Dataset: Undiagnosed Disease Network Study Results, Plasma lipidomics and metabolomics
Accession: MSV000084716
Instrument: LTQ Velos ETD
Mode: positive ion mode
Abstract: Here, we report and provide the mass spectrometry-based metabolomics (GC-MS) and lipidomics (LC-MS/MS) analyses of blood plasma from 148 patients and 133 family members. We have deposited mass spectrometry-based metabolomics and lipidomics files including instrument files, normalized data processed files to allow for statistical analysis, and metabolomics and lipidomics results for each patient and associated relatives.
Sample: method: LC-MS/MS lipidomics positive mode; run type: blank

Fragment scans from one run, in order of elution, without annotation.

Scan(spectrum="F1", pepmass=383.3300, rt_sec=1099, data=[(95.073,1),(123.103,1),(137.150,2),(157.053,1),(163.187,1),(175.157,1),(209.101,1),(211.044,1),(213.198,1),(225.079,1),(237.119,1),(239.241,1),(247.291,2),(251.149,1),(253.159,3),(257.233,1),(265.169,1),(267.268,1),(271.203,1),(281.231,1),(283.288,1),(295.153,2),(309.198,1),(323.182,3),(325.228,1),(327.116,1),(337.327,1),(339.264,1),(347.290,1),(365.271,13),(366.284,1),(383.327,100)])

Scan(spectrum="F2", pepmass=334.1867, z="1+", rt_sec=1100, data=[(99.057,13),(101.017,40),(109.136,20),(111.122,11),(113.103,24),(115.105,19),(123.139,21),(125.114,5),(127.065,8),(141.063,9),(149.142,24),(155.197,5),(157.053,15),(167.048,15),(169.162,29),(171.183,18),(187.078,7),(199.055,5),(204.262,9),(215.178,31),(241.298,5),(247.156,7),(250.113,5),(257.177,10),(271.303,10),(274.193,17),(276.027,9),(283.218,4),(289.238,5),(290.268,7),(292.225,9),(298.287,6),(299.220,17),(306.167,12),(316.186,61),(317.120,100)])

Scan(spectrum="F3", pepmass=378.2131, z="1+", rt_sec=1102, data=[(99.026,57),(101.120,19),(109.147,6),(113.120,36),(115.111,45),(123.109,24),(127.149,10),(137.146,11),(141.083,26),(142.124,12),(155.118,11),(157.105,56),(163.135,7),(164.120,7),(169.132,7),(171.080,8),(177.205,8),(195.148,10),(229.222,8),(231.111,13),(248.170,41),(290.313,13),(301.286,8),(314.988,11),(318.212,30),(320.212,12),(325.362,9),(332.289,9),(336.339,10),(342.332,11),(343.158,34),(350.293,9),(359.702,33),(360.334,85),(361.289,100),(369.740,8)])

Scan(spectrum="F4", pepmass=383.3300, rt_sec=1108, data=[(123.108,11),(137.103,8),(157.146,11),(163.202,7),(165.091,4),(175.140,5),(179.111,5),(181.073,5),(183.141,5),(195.068,4),(197.111,5),(207.238,4),(209.046,5),(225.198,4),(237.104,4),(239.107,8),(247.222,9),(251.106,8),(253.110,23),(257.201,4),(267.202,7),(269.103,4),(271.184,5),(281.162,4),(283.180,6),(285.202,4),(295.119,15),(309.152,9),(321.136,4),(323.074,21),(325.190,5),(337.197,6),(347.248,9),(355.255,5),(365.225,100),(366.067,5)])

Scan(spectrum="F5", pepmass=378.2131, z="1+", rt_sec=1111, data=[(85.117,13),(97.008,30),(99.032,48),(101.076,23),(111.085,24),(113.123,35),(115.082,33),(123.112,13),(127.105,7),(137.096,9),(141.080,25),(155.087,9),(157.013,41),(159.108,13),(169.220,8),(171.214,7),(181.187,8),(195.147,10),(213.121,11),(247.202,9),(248.196,45),(289.147,10),(290.179,9),(301.267,15),(315.357,10),(318.013,37),(319.074,11),(320.223,10),(332.170,7),(336.049,12),(342.139,9),(343.149,29),(359.336,16),(360.230,82),(361.163,100),(369.091,9)])

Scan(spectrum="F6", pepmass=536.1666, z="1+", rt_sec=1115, data=[(147.066,12),(149.046,53),(167.056,8),(221.086,14),(223.065,11),(239.096,5),(281.052,100),(299.063,81),(326.967,11),(341.020,15),(344.978,18),(359.030,13),(415.039,56)])

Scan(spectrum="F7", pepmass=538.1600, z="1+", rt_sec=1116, data=[(147.066,18),(149.045,96),(150.044,12),(151.042,23),(167.056,13),(221.085,18),(222.085,5),(223.066,15),(224.064,4),(225.060,8),(239.096,6),(241.093,4),(281.052,90),(282.052,45),(283.049,96),(299.063,74),(300.063,37),(301.060,88),(326.967,6),(327.967,5),(328.964,16),(341.019,6),(342.021,7),(343.017,21),(344.977,11),(345.978,10),(346.975,27),(359.031,8),(360.029,5),(361.028,18),(415.038,16),(416.038,19),(417.036,100),(505.108,8)])

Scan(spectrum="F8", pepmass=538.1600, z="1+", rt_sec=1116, data=[(281.063,8),(282.072,4),(283.051,10),(504.279,5),(505.126,38),(520.365,19),(521.154,100)])

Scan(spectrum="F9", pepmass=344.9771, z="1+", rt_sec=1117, data=[(147.168,7),(163.123,7),(169.053,5),(175.226,7),(193.060,9),(197.083,14),(203.199,7),(213.200,14),(217.216,10),(223.283,6),(229.150,8),(231.058,7),(243.171,9),(244.038,8),(245.280,10),(255.160,34),(256.268,6),(257.190,8),(259.279,8),(262.997,24),(269.139,5),(271.069,16),(273.203,7),(281.294,6),(283.304,14),(285.237,24),(287.278,8),(299.315,24),(300.323,10),(301.297,11),(303.151,11),(317.266,16),(326.348,12),(327.187,100),(328.195,48),(341.182,6)])

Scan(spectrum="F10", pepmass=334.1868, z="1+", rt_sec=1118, data=[(97.065,23),(99.106,26),(101.042,23),(109.103,17),(113.010,19),(123.096,12),(125.159,9),(129.084,5),(131.112,9),(139.160,7),(141.115,6),(149.078,17),(151.041,7),(153.148,6),(155.177,5),(157.050,20),(167.120,22),(169.059,25),(183.176,6),(204.145,6),(215.116,26),(234.213,7),(243.225,5),(249.148,5),(257.216,9),(271.324,6),(273.268,5),(274.284,5),(276.216,5),(283.154,7),(289.206,5),(298.301,8),(299.190,25),(306.181,6),(316.231,74),(317.199,100)])

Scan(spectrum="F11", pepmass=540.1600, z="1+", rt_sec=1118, data=[(147.066,10),(149.045,57),(149.063,10),(150.044,14),(151.042,39),(167.056,8),(169.053,7),(221.086,7),(222.085,5),(223.080,11),(225.061,11),(281.052,27),(282.052,29),(283.049,100),(284.050,31),(285.046,38),(299.063,21),(300.064,22),(301.060,76),(302.061,27),(303.058,30),(328.965,11),(329.965,5),(330.962,8),(343.017,12),(344.019,7),(345.013,10),(346.975,17),(347.976,8),(348.973,15),(361.027,10),(363.025,10),(417.037,25),(418.036,24),(419.034,74),(507.104,7)])

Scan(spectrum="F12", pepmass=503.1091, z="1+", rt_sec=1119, data=[(147.066,23),(149.045,100),(167.056,15),(221.085,25),(239.096,9),(281.052,86),(299.063,69),(326.967,26),(341.019,21),(344.978,42),(359.030,18),(415.038,54)])

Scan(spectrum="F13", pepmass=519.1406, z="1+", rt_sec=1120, data=[(147.066,15),(149.045,69),(167.056,9),(221.086,13),(223.064,7),(225.043,6),(239.096,5),(280.264,5),(281.052,100),(299.062,84),(326.967,16),(341.018,17),(344.978,28),(359.029,11),(415.038,23)])

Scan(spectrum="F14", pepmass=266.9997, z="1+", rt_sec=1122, data=[(95.944,41),(123.081,75),(162.020,37),(169.087,100),(170.172,38),(183.966,43),(190.777,39),(197.763,43),(221.764,48)])

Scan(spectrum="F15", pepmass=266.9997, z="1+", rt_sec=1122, data=[(109.095,8),(123.132,22),(124.961,5),(127.036,7),(137.130,5),(161.115,10),(167.216,6),(169.147,34),(177.165,7),(179.216,10),(181.005,5),(189.170,5),(195.229,6),(203.116,12),(207.163,9),(209.149,28),(211.137,4),(221.282,10),(223.181,5),(225.148,9),(231.288,20),(248.256,14),(249.237,100),(250.225,8),(267.002,59)])

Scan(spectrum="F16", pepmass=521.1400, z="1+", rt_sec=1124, data=[(264.284,5),(281.061,25),(282.095,11),(283.029,26),(299.126,8),(301.080,9),(502.558,18),(503.494,16),(504.563,21),(505.180,100)])

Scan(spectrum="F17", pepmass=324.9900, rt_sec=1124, data=[(209.081,1),(237.111,1),(309.964,1),(324.988,100)])

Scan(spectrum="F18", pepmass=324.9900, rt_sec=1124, data=[(123.023,13),(137.060,7),(151.143,5),(179.096,7),(181.077,5),(193.162,7),(195.046,8),(207.188,5),(209.095,10),(221.205,4),(223.167,6),(225.143,5),(237.159,10),(247.207,5),(249.176,5),(251.200,6),(253.198,5),(263.174,5),(265.106,31),(267.164,20),(269.170,4),(271.243,5),(279.260,16),(283.197,8),(289.248,12),(297.111,4),(306.288,16),(307.182,100),(308.006,4)])

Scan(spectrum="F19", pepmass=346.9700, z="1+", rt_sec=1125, data=[(136.175,7),(193.086,4),(199.178,4),(201.232,10),(205.203,6),(217.159,6),(219.246,13),(223.101,4),(225.231,7),(230.240,28),(233.098,5),(235.266,7),(243.274,6),(259.199,4),(270.099,7),(273.333,9),(285.256,6),(291.319,5),(310.200,4),(311.211,30),(319.383,5),(329.198,100),(330.310,29)])

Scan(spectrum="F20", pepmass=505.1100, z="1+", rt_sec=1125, data=[(147.066,22),(149.046,100),(150.045,13),(151.042,26),(167.056,12),(221.086,17),(222.086,5),(223.082,10),(239.097,6),(241.093,4),(281.052,41),(282.052,20),(283.049,44),(299.063,33),(300.063,17),(301.060,38),(326.966,9),(327.969,6),(328.965,19),(341.020,6),(342.020,6),(343.017,14),(344.978,15),(345.978,9),(346.976,31),(359.030,6),(361.029,14),(415.037,7),(416.038,12),(417.037,48)])

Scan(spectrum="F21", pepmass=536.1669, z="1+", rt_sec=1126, data=[(147.066,13),(149.045,54),(167.056,8),(221.085,15),(223.064,11),(225.044,4),(239.096,5),(281.052,100),(299.063,83),(326.967,12),(341.019,16),(344.978,19),(359.030,13),(415.038,57)])

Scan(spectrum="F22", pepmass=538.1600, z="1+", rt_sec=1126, data=[(147.066,20),(149.045,91),(150.044,10),(151.042,22),(167.056,13),(221.085,14),(223.066,16),(225.059,8),(239.095,5),(281.052,89),(282.053,45),(283.049,100),(299.063,68),(300.063,32),(301.060,83),(326.964,7),(328.965,13),(341.019,6),(342.019,7),(343.016,19),(344.978,13),(345.978,6),(346.975,26),(357.071,5),(359.030,6),(360.030,6),(361.028,18),(415.035,14),(416.038,17),(417.036,98),(505.105,6)])

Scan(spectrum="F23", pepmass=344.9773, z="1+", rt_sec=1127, data=[(109.040,16),(123.106,11),(135.032,6),(139.069,6),(178.941,17),(183.051,21),(187.154,9),(191.161,27),(193.245,5),(197.125,11),(203.175,17),(213.059,19),(241.267,29),(243.229,21),(244.184,21),(245.224,4),(256.227,26),(257.158,4),(258.116,5),(263.082,9),(271.153,8),(285.210,22),(287.213,7),(299.212,13),(301.293,7),(303.038,4),(304.014,9),(309.284,6),(310.160,12),(311.301,7),(317.186,32),(326.288,7),(327.272,100),(328.208,13)])

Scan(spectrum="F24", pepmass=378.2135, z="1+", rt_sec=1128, data=[(85.093,9),(95.111,17),(97.072,24),(99.030,59),(101.037,20),(109.077,6),(111.144,24),(113.102,24),(115.152,26),(127.150,6),(137.121,7),(139.163,9),(142.146,14),(157.150,46),(159.122,10),(169.157,8),(195.175,13),(196.216,6),(227.194,7),(231.118,10),(248.242,20),(278.193,10),(287.168,8),(290.302,8),(294.923,7),(315.232,7),(318.239,36),(319.313,11),(320.206,11),(327.152,10),(337.135,6),(343.303,28),(350.199,7),(360.381,100),(361.221,94),(369.282,6)])

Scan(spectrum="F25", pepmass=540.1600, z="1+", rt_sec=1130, data=[(133.086,10),(147.066,18),(149.045,67),(149.063,14),(150.044,15),(151.042,50),(167.056,7),(194.181,6),(221.085,7),(222.088,6),(223.081,16),(225.062,8),(281.052,34),(282.052,31),(283.049,100),(284.050,37),(285.047,45),(299.063,30),(300.063,23),(301.060,90),(302.060,29),(303.057,41),(328.965,7),(329.961,8),(343.015,14),(344.020,6),(345.014,10),(346.975,18),(347.974,10),(348.973,15),(361.027,9),(362.026,8),(363.026,12),(417.037,31),(418.037,26),(419.034,86)])

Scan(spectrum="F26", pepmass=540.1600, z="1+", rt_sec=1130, data=[(283.046,8),(284.995,5),(507.078,33),(522.538,13),(523.183,100)])

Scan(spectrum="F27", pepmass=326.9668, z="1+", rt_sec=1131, data=[(123.042,10),(127.006,10),(133.063,23),(137.120,8),(169.148,7),(175.069,13),(177.030,11),(181.133,8),(185.173,6),(195.240,6),(197.199,13),(207.203,4),(209.196,4),(221.116,6),(227.122,7),(235.225,5),(239.179,12),(249.199,5),(250.967,100),(253.248,24),(255.130,4),(265.212,6),(267.229,34),(269.129,8),(271.296,6),(281.241,18),(283.272,6),(285.195,8),(291.149,14),(299.251,6),(308.173,22),(309.187,68),(310.290,5)])

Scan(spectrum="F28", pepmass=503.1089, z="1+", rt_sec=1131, data=[(147.066,21),(149.045,100),(167.056,14),(221.085,26),(239.096,9),(264.270,11),(280.264,4),(281.052,80),(299.063,60),(326.967,24),(341.019,20),(344.978,38),(359.031,15),(415.038,49)])

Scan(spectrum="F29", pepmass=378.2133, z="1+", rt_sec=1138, data=[(97.081,30),(99.015,38),(101.033,23),(109.096,14),(111.152,12),(113.106,24),(115.054,30),(123.127,17),(125.137,7),(137.137,9),(139.079,6),(141.133,17),(142.186,11),(157.087,36),(159.108,9),(195.184,11),(199.183,12),(231.188,7),(234.262,7),(247.157,9),(248.200,25),(266.307,6),(275.245,6),(290.211,10),(311.099,8),(315.224,6),(318.006,39),(319.095,11),(333.128,8),(334.226,10),(336.109,10),(341.993,16),(343.161,24),(359.337,14),(360.263,94),(361.186,100)])

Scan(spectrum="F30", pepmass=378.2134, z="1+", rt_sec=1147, data=[(85.110,8),(95.097,10),(97.111,28),(99.023,48),(101.121,15),(111.145,15),(112.985,28),(115.101,35),(123.056,17),(125.069,7),(139.121,7),(141.043,18),(155.019,7),(157.076,40),(159.138,8),(183.048,9),(195.218,17),(196.179,9),(227.158,6),(235.810,6),(248.152,16),(290.286,6),(311.227,8),(315.158,12),(317.195,7),(318.213,39),(319.085,8),(320.281,8),(331.413,6),(332.307,8),(336.142,7),(342.162,17),(343.237,28),(350.107,6),(360.262,100),(361.287,95)])

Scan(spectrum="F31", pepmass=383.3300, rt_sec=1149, data=[(123.052,1),(137.120,1),(157.099,1),(163.118,1),(165.154,1),(181.095,1),(193.140,1),(197.109,1),(209.187,1),(211.100,1),(237.210,1),(239.157,1),(247.238,2),(251.217,1),(253.103,2),(267.108,1),(271.222,1),(281.132,1),(295.216,2),(309.168,1),(323.232,2),(325.002,1),(327.216,1),(337.209,1),(339.071,1),(341.246,1),(347.216,1),(365.304,14),(383.336,100)])

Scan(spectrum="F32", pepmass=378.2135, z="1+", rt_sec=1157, data=[(95.102,12),(97.108,28),(99.084,44),(111.126,14),(113.113,25),(115.060,33),(137.174,9),(141.084,20),(142.131,11),(155.022,11),(157.038,33),(159.168,8),(171.165,7),(191.011,11),(195.147,6),(235.273,6),(248.215,19),(249.217,5),(262.200,5),(287.283,8),(290.307,8),(295.204,6),(304.199,7),(315.225,11),(318.143,36),(319.096,7),(320.177,11),(325.194,5),(332.325,10),(333.367,7),(334.299,9),(342.308,10),(343.267,25),(359.348,14),(360.312,100),(361.230,83)])

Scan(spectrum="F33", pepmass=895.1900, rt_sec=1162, data=[(758.126,6),(845.362,5),(846.188,35),(859.459,17),(860.213,100),(862.074,20),(877.166,10),(878.159,71)])

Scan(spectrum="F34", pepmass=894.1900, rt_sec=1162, data=[(757.050,6),(845.080,32),(859.110,100),(861.043,14),(875.914,5),(877.112,66)])

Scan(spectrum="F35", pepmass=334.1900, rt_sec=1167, data=[(93.041,21),(97.065,87),(99.044,79),(101.060,82),(111.081,25),(113.060,55),(115.076,52),(131.071,23),(157.087,30),(161.199,19),(163.132,21),(169.086,46),(189.071,21),(215.128,100),(278.136,21)])

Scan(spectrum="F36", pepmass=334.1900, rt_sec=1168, data=[(85.043,8),(95.122,10),(97.121,22),(99.048,13),(101.023,37),(109.105,11),(111.136,9),(113.129,17),(115.056,24),(123.107,7),(149.043,20),(153.112,8),(155.066,6),(157.100,32),(164.154,7),(169.146,40),(171.054,19),(191.221,6),(203.116,8),(204.179,12),(215.153,30),(218.877,8),(243.181,7),(246.175,6),(257.073,9),(267.246,8),(274.225,18),(275.230,6),(288.205,6),(290.081,6),(298.333,8),(299.148,27),(304.220,8),(306.207,6),(315.669,10),(317.178,100)])

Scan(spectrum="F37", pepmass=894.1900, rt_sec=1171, data=[(771.007,12),(786.496,9),(787.138,28),(845.102,8),(859.111,13),(861.061,4),(875.832,11),(877.037,100)])

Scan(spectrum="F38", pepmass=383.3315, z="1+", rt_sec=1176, data=[(81.085,4),(95.069,5),(123.129,8),(135.153,4),(137.112,8),(157.075,10),(165.117,4),(175.008,5),(179.123,5),(181.117,5),(183.117,5),(193.109,5),(195.173,5),(209.000,7),(211.144,6),(213.246,5),(225.146,6),(239.162,10),(247.219,11),(251.129,6),(253.115,19),(267.237,8),(269.112,5),(271.294,4),(281.230,5),(283.192,6),(295.153,20),(309.105,8),(323.174,20),(325.149,7),(327.268,5),(337.150,7),(339.209,5),(347.331,11),(365.206,100),(366.124,5)])

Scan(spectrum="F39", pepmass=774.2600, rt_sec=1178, data=[(101.058,5),(115.148,4),(128.847,5),(133.087,18),(184.074,23),(198.036,5),(223.065,12),(253.297,6),(255.122,7),(281.051,13),(285.010,8),(299.064,11),(309.292,5),(341.017,16),(355.071,100),(356.222,5),(359.031,10),(371.102,13),(389.158,6),(413.452,6),(429.085,18),(712.900,6)])

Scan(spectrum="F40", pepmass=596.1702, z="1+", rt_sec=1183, data=[(149.046,14),(221.085,30),(239.096,10),(267.000,9),(281.052,17),(285.011,24),(299.063,16),(344.978,4),(355.071,100),(400.986,15),(415.038,10),(418.997,5)])
